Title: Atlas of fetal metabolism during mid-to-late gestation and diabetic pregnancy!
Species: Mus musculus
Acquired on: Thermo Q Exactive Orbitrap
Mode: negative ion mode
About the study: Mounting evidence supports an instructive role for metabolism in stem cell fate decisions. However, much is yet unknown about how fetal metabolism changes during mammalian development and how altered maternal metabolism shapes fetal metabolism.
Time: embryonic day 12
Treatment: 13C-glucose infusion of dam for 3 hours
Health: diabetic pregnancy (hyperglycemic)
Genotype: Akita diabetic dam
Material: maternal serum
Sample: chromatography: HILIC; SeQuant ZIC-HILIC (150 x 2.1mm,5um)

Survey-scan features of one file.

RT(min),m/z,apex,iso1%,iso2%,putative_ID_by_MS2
9.84,145.0186,7.0e5,-,-,
9.84,343.9930,7.0e5,13,-,
9.84,173.0914,5.9e5,-,-,
9.89,291.0702,1.4e7,-,-,
9.89,291.2144,3.5e6,11,-,
9.89,291.0330,2.3e6,11,-,
9.89,291.0236,2.1e6,11,-,
9.94,290.9532,2.0e6,-,-,
10.00,605.1543,6.8e5,-,-,C20H30N4NaO16-
10.00,390.0618,6.2e5,26,-,
10.06,94.9789,1.6e6,-,-,
10.17,209.0287,6.1e5,-,-,
10.28,254.9804,6.2e6,10,4,
10.28,88.9864,1.0e6,-,-,
10.40,96.9679,2.2e6,-,-,
10.40,389.0490,6.3e5,10,-,
10.51,194.9259,3.4e7,0,9,
10.51,96.9584,3.1e7,0,5,
10.51,216.9080,2.7e6,-,-,
10.51,314.8755,1.7e6,-,-,
10.68,173.0075,8.3e6,18,6,
10.68,129.0176,2.7e6,17,5,
10.79,191.0181,2.0e8,18,7,
10.79,111.0071,6.0e6,14,4,
10.79,194.0282,5.4e6,11,-,
10.79,405.0267,3.3e6,32,17,
10.79,87.0070,1.0e6,10,3,
10.95,213.0002,6.3e5,19,6,
12.05,145.0964,1.7e7,11,1,
12.11,94.9790,1.6e6,-,-,
12.11,313.1843,1.5e6,13,-,
12.11,96.9680,1.1e6,-,-,
12.11,185.0891,9.7e5,7,-,
12.11,265.0559,9.3e5,6,-,
12.11,116.9269,6.9e5,-,-,
12.61,131.0809,1.2e6,5,1,
12.66,173.1027,1.5e7,8,-,
12.66,94.9790,1.5e6,-,-,
12.66,195.0848,1.2e6,7,-,
12.66,347.2144,1.2e6,13,2,C12H27N8O4-
